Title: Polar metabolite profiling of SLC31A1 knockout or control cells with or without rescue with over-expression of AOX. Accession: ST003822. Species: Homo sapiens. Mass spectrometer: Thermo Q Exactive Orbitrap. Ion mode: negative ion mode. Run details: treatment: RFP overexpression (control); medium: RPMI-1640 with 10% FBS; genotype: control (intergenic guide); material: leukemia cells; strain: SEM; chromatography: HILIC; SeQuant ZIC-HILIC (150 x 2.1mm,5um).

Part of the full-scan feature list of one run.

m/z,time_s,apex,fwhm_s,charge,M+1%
332.007,180,2.3e5,12,-,-
381.013,180,1.7e5,6,-,-
334.017,180,1.6e5,11,-,-
347.034,180,1.4e5,9,-,-
96.970,180,1.2e5,54,-,-
99.020,180,9.0e4,8,-,-
413.030,180,6.5e4,6,-,-
151.964,181,8.4e5,39,-,-
123.009,181,6.7e5,8,-,-
168.966,181,3.8e5,32,-,-
148.988,181,3.3e5,23,-,-
179.056,181,2.5e5,6,-,-
149.991,181,2.2e5,57,-,-
672.911,181,1.4e5,13,-,-
275.988,181,1.3e5,18,-,-
166.015,181,1.3e5,27,-,-
325.020,181,1.0e5,15,-,-
248.080,181,9.0e4,6,-,-
244.986,181,6.9e4,12,-,-
230.995,181,6.5e4,4,-,-
364.989,183,1.8e5,31,-,-
136.994,183,1.0e6,59,-,-
396.999,183,7.5e5,29,-,-
184.952,183,3.4e5,7,-,-
216.933,183,2.9e5,27,-,-
349.010,183,2.2e5,13,-,-
169.015,183,2.2e5,16,-,-
121.983,183,2.2e5,62,-,-
462.901,183,1.9e5,21,-,-
127.968,183,1.9e5,15,-,-
552.935,183,1.8e5,9,-,-
96.999,183,1.7e5,7,-,-
151.000,183,1.7e5,12,-,-
83.991,183,1.5e5,10,-,-
112.999,183,1.4e5,7,-,-
265.029,183,1.3e5,12,-,-
792.546,183,1.1e5,10,-,-
370.930,183,7.1e4,12,-,-
425.997,184,1.8e5,13,-,-
89.024,184,1.1e6,15,-,-
135.030,184,9.6e5,19,-,-
117.019,184,8.9e5,19,-,-
161.009,184,5.8e5,18,-,-
71.014,184,2.6e5,16,-,-
106.996,184,2.3e5,7,-,-
148.946,184,1.6e5,9,-,-
276.980,184,1.4e5,6,-,-
99.045,184,8.6e4,14,-,-
152.972,186,1.2e6,36,-,-
87.045,186,2.8e5,15,-,-
148.989,186,2.7e5,7,-,-
186.965,186,2.2e5,15,-,-
153.986,186,1.9e5,9,-,-
157.962,186,1.6e5,9,-,-
262.962,186,9.7e4,3,-,-
263.955,186,9.0e4,9,-,-
274.984,187,1.0e6,27,-,-
366.979,187,5.3e5,27,-,-
426.985,187,5.2e5,9,-,-
122.995,187,7.0e5,62,-,-
184.970,187,3.9e5,9,-,-
426.899,187,3.8e5,9,-,-
367.971,187,3.7e5,28,-,-
76.970,187,3.5e5,95,-,-
165.993,187,3.4e5,66,-,-
876.871,187,3.2e5,12,-,-
448.921,187,3.2e5,16,-,-
414.920,187,2.6e5,16,-,-
426.707,187,2.4e5,13,-,-
138.002,187,1.7e5,10,-,-
188.953,187,1.7e5,10,-,-
404.930,187,1.3e5,13,-,-
155.989,187,1.1e5,7,-,-
426.968,189,9.9e5,21,-,-
184.953,189,4.3e5,10,-,-
426.976,189,3.9e5,10,-,-
153.989,189,3.4e5,13,-,-
151.998,189,3.0e5,65,-,-
133.051,189,3.0e5,13,-,-
127.004,189,2.4e5,54,-,-
162.993,189,2.1e5,62,-,-
125.988,189,1.8e5,10,-,-
145.051,189,1.7e5,13,-,-
148.945,189,1.3e5,6,-,-
91.022,190,5.2e5,138,-,-
171.030,190,2.0e5,15,-,-
221.022,190,1.6e5,5,-,-
185.028,190,1.5e5,12,-,-
243.051,190,9.9e4,6,-,-
82.984,190,8.4e4,6,-,-
294.961,192,1.3e6,46,-,-
339.961,192,1.0e6,19,-,-
430.930,192,8.7e5,28,-,-
161.036,192,4.7e5,9,-,-
178.985,192,4.6e5,15,-,-
148.988,192,3.8e5,12,-,-
157.983,192,3.5e5,12,-,-
200.956,192,3.2e5,19,-,-
141.955,192,2.6e5,18,-,-
427.170,192,2.5e5,16,-,-
199.171,192,2.2e5,6,-,-
140.971,192,1.6e5,13,-,-
262.962,192,1.2e5,3,-,-
291.957,193,1.5e6,36,-,-
185.961,193,1.1e6,25,-,-
136.994,193,9.8e5,21,-,-
426.913,193,8.4e5,18,-,-
155.963,193,6.0e5,18,-,-
94.996,193,4.5e5,13,-,-
392.987,193,3.6e5,27,-,-
92.014,193,3.2e5,16,-,-
106.736,193,3.0e5,18,-,-
115.004,193,2.8e5,4,-,-
269.031,193,2.8e5,4,-,-
113.960,193,1.9e5,15,-,-
299.042,193,1.8e5,4,-,-
243.990,193,1.7e5,6,-,-
293.968,195,1.4e6,33,-,-
398.002,195,1.3e5,28,-,-
340.954,195,1.1e6,21,1,18
123.999,195,1.0e6,6,-,-
128.964,195,1.0e6,34,-,-
106.996,195,7.3e5,6,-,-
153.007,195,6.5e5,27,-,-
212.965,195,4.3e5,15,-,-
229.954,195,3.8e5,19,-,-
145.014,195,3.7e5,119,-,-
85.030,195,2.8e5,42,-,-
109.987,195,2.2e5,12,-,-
335.947,195,1.8e5,13,-,-
127.972,196,6.9e5,24,-,-
75.009,196,6.4e5,111,-,-
139.023,196,3.1e5,6,-,-
108.995,196,2.2e5,18,-,-
73.030,198,8.4e5,12,-,-
416.947,198,4.5e5,7,-,-
126.990,198,4.1e5,4,-,-
106.996,199,1.0e6,6,-,-
136.004,199,6.5e5,24,-,-
139.964,199,5.3e5,22,-,-
228.008,199,3.4e5,6,-,-
258.086,201,5.8e5,9,-,-
114.968,201,7.0e5,27,-,-
383.951,201,6.4e5,18,-,-
520.964,201,5.9e5,15,-,-
619.961,202,5.0e5,6,-,-
823.917,202,1.3e6,18,1,78
154.993,202,1.1e6,10,-,-
812.924,202,8.5e5,10,-,-
167.988,202,6.1e5,19,-,-
120.009,202,5.5e5,75,-,-
153.988,204,1.2e6,10,-,-
395.169,204,1.1e6,9,-,-
87.996,204,7.1e5,6,-,-
618.958,207,1.3e6,25,-,-
139.023,207,1.1e6,12,-,-
261.959,207,8.5e5,28,-,-
156.966,207,7.5e5,27,-,-
307.128,207,6.1e5,4,-,-
243.985,210,1.4e6,10,-,-
87.996,210,8.5e5,9,-,-
306.956,211,1.2e6,9,-,-
138.991,211,1.4e6,7,-,-
140.991,211,1.0e6,7,-,-
112.987,211,9.6e5,15,-,-
310.977,211,5.7e5,15,-,-
257.937,212,1.4e6,16,-,-
200.983,213,9.4e5,6,-,-
80.965,213,8.2e5,15,-,-
302.015,213,6.7e5,7,-,-
307.015,214,9.6e5,15,-,-
260.014,214,6.2e5,10,-,-
241.974,214,8.6e5,12,-,-
235.978,214,8.5e5,12,-,-
215.988,216,1.4e6,22,-,-
176.984,216,1.1e6,16,-,-
198.014,217,1.1e6,16,-,-
123.009,217,1.0e6,9,-,-
141.985,219,1.1e6,12,-,-
273.961,220,6.7e5,13,-,-
188.984,220,1.5e6,12,-,-
150.990,220,1.1e6,6,-,-
228.997,220,9.4e5,6,-,-
257.921,221,8.5e5,10,-,-
350.953,221,7.3e5,6,-,-
302.015,222,7.3e5,7,-,-
259.949,223,6.3e5,6,-,-
140.990,223,1.5e6,21,-,-
175.982,223,1.3e6,6,-,-
228.008,223,1.2e6,22,-,-
263.973,223,8.0e5,13,-,-
235.978,225,1.4e6,6,-,-
306.842,225,1.1e6,16,-,-
243.988,226,9.1e5,25,-,-
246.986,226,1.4e6,9,-,-
228.998,226,1.1e6,19,-,-
138.942,226,1.0e6,9,-,-
307.015,227,1.4e6,6,-,-
139.023,228,1.3e6,9,-,-
261.990,229,1.4e6,7,-,-
